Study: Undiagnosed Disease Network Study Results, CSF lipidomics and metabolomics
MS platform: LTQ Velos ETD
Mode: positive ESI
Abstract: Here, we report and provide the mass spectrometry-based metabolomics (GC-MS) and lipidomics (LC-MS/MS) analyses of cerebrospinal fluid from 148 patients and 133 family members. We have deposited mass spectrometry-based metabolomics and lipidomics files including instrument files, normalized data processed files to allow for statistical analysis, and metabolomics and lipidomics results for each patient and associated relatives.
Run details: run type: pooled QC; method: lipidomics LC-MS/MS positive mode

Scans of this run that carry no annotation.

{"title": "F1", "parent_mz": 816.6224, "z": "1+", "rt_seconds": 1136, "mz": [104.1074,109.8587,146.9818,184.0734,278.8628,305.9819,333.0940,339.0992,359.8405,478.3291,502.3297,798.5764], "ab": [83,59,173,504,60,53,66,55,62,470,999,71]}

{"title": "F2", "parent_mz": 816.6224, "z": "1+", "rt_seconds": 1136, "mz": [478.3602,502.3090,560.2582,633.4904,675.7081,688.4402,756.4474,757.4579,758.5779,780.5828,781.5366,797.7158,798.7347,799.7447], "ab": [305,999,105,55,209,66,90,261,996,501,198,116,191,286]}

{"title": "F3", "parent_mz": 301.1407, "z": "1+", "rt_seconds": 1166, "mz": [112.0295,240.2630,241.1945,242.9751,244.0807,245.1215,259.0818,269.2686,283.2832,284.2823], "ab": [52,999,109,66,118,130,66,76,510,114]}

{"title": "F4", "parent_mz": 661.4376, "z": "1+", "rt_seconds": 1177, "mz": [437.1878,493.2509,549.3132,605.3758,661.4390], "ab": [18,240,829,999,493]}

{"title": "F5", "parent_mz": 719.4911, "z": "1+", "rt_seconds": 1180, "mz": [184.0515,185.0766,186.1334,441.3226,482.3818,658.3341,659.3273,660.8516,661.6838,687.7473,701.4318,702.5139], "ab": [999,116,14,12,12,10,14,11,34,10,55,14]}

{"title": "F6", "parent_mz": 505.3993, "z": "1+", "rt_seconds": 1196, "mz": [307.1313,371.3164,386.3830,420.0094,420.9501,445.3216,446.0524,447.3577,462.4374,477.2636,479.4084,487.4599,488.3518,496.9919], "ab": [98,123,130,165,152,219,135,309,116,94,101,968,999,787]}

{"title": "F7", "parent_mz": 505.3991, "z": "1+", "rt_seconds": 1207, "mz": [225.1497,277.0040,307.2792,320.3509,385.3932,401.6862,431.2698,445.3066,446.4337,447.3847,487.4076,488.2930,496.8305,497.4927], "ab": [84,91,87,85,93,88,113,175,172,131,863,999,918,561]}

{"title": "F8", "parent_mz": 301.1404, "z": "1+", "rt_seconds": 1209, "mz": [138.0227,185.0279,219.1916,227.1579,240.1708,240.9767,245.1272,255.1243,265.3100,282.7142,284.1733], "ab": [42,40,38,96,999,67,89,47,58,221,139]}

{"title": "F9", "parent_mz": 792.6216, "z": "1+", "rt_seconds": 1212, "mz": [104.1070,124.9997,184.0733,250.2538,262.2531,264.2700,280.2635,368.3885,478.3293,479.3325,612.6116,614.6226,630.6181,774.5872], "ab": [100,21,641,94,999,24,97,24,132,15,20,32,19,20]}

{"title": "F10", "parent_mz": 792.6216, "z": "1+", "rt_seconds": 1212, "mz": [184.0520,262.2623,478.3527,600.6326,612.5858,614.6823,630.7047,651.5932,663.9634,733.6165,734.6281,756.6298,757.6010,774.6493], "ab": [88,477,179,39,999,111,389,78,50,87,157,40,47,364]}

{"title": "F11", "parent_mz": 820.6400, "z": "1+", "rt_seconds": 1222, "mz": [184.0116,198.1429,478.4122,504.3824,505.3620,651.5235,735.6524,761.5669,762.5549,782.5710,783.5383,784.6641,802.9448,803.7823], "ab": [291,23,27,51,20,35,19,102,404,999,276,17,21,31]}

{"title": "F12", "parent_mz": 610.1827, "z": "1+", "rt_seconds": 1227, "mz": [147.0658,149.0450,221.0846,239.0952,266.9993,281.0514,285.0099,299.0620,326.9664,344.9769,355.0704,400.9851,415.0373,418.9958], "ab": [91,192,416,89,232,303,299,140,52,47,999,224,93,48]}

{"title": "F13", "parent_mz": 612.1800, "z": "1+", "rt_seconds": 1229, "mz": [149.0450,221.0845,222.0849,223.0812,266.9991,268.9966,281.0515,283.0489,285.0096,287.0070,355.0706,356.0709,357.0682,402.9829], "ab": [280,523,154,232,235,174,320,207,271,225,664,413,999,290]}

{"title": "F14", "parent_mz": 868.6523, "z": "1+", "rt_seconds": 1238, "mz": [146.9819,343.1972,504.3455,506.3596,526.3307,600.5036,603.5384,625.5156,627.5318,649.5239,724.4954,749.5081,808.5796,810.5975], "ab": [999,186,381,342,924,363,349,709,168,142,208,475,273,140]}

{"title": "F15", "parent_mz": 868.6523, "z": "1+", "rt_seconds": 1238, "mz": [504.3029,506.2607,526.2595,586.3578,685.3392,783.5702,808.5561,809.4526,810.5543,812.4315,832.5368,833.5165,850.7055,851.7516], "ab": [130,68,323,37,33,472,990,163,999,38,134,56,50,39]}

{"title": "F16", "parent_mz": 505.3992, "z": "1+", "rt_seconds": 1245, "mz": [101.9679,138.0442,150.1671,199.9196,349.9312,447.2907,453.4938,483.2659], "ab": [279,268,371,274,287,999,290,349]}

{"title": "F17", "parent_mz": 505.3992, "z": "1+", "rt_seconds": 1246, "mz": [332.2054,368.3521,445.0956,445.9836,447.2998,449.4705,459.5517,461.2166,462.3734,475.6574,487.4013,488.3796,496.7836,497.4660], "ab": [131,132,165,212,919,340,133,146,168,140,573,999,618,494]}

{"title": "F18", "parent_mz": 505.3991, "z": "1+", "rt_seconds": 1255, "mz": [222.1861,228.0250,251.9756,267.9792,273.7941,323.2790,409.2194,447.2877,488.4640], "ab": [272,197,231,262,237,265,238,999,218]}

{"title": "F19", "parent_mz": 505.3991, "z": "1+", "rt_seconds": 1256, "mz": [175.0290,235.1205,417.1310,421.1020,445.4199,446.3083,447.3098,448.5290,449.4095,477.2817,486.7968,487.5000,488.5508,496.8303], "ab": [131,112,190,126,265,184,973,214,128,134,192,695,698,999]}

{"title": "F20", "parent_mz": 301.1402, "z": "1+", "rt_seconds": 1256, "mz": [170.8929,219.2134,227.2655,240.2862,241.0392,243.0331,245.1472,255.2173,259.2169,283.2112,284.1936,301.1443], "ab": [7,9,6,122,13,8,22,10,12,11,9,999]}

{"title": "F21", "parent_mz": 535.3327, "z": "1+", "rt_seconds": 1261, "mz": [147.1890,235.0695,273.0826,291.0835,329.1462,367.2105,385.2139,423.2014,441.2979,442.3559,479.2647,480.2359,517.5471,526.8595], "ab": [44,82,127,187,893,41,240,55,999,64,683,46,66,45]}

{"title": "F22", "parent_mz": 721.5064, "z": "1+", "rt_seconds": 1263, "mz": [184.0754,185.0004,283.3535,597.5080,606.8414,636.3168,637.1132,661.6590,662.5771,663.4482,685.5164,703.7168,704.8067,705.6169], "ab": [801,164,179,355,224,312,162,304,243,999,348,601,436,549]}

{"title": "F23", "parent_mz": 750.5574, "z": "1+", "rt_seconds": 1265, "mz": [125.0000,146.9806,184.0735,185.0773,186.0776,267.0230,322.9900,334.1526,384.1144,458.2318,526.3517,551.3159,607.3834,613.0422], "ab": [30,14,999,205,79,14,13,15,26,14,14,35,26,16]}

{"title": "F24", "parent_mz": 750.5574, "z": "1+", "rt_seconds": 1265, "mz": [184.0354,185.0241,185.9854,449.2501,483.5329,625.6124,626.5272,663.4255,664.6723,665.9114,687.7359,692.4354,707.3479,732.7568], "ab": [999,176,67,64,44,61,191,206,88,58,32,38,38,41]}

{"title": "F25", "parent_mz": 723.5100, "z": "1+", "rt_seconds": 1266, "mz": [255.3055,309.2865,470.4732,551.6276,599.5511,607.3098,608.3828,638.1828,663.5717,664.4611,687.6999,704.4194,705.5233,706.5349], "ab": [20,22,25,19,94,36,46,32,428,999,24,23,310,165]}

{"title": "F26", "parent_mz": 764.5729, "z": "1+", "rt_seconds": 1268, "mz": [102.1276,184.0736], "ab": [999,26]}

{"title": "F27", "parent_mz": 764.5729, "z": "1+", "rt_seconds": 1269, "mz": [183.9516,378.3234,387.2146,500.4501,583.5563,663.5389,679.6774,686.5592,728.5593,734.5573,745.6333,746.4490,747.5393,748.5557], "ab": [443,444,198,169,295,866,200,152,180,189,252,999,601,196]}

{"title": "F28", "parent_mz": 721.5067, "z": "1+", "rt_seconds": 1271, "mz": [176.0426,184.1248,185.1226,387.1810,463.2831,464.1811,481.4695,495.4463,537.6924,578.2233,650.2040,663.4097,685.4349,703.6079], "ab": [117,999,159,350,121,93,114,86,187,165,113,449,142,158]}

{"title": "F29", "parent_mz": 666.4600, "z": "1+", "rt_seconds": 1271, "mz": [300.8735,304.2241,440.2071,441.2086,442.2144,495.2466,496.2693,497.2729,498.2754,552.3347,553.3358,554.3389,609.3977,610.4016], "ab": [20,81,65,161,71,64,325,999,994,127,553,960,79,328]}

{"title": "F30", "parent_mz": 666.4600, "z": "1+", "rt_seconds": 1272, "mz": [552.4328,553.3781,554.3635,608.6631,609.4915,610.3967,611.1111], "ab": [20,74,109,42,327,999,35]}
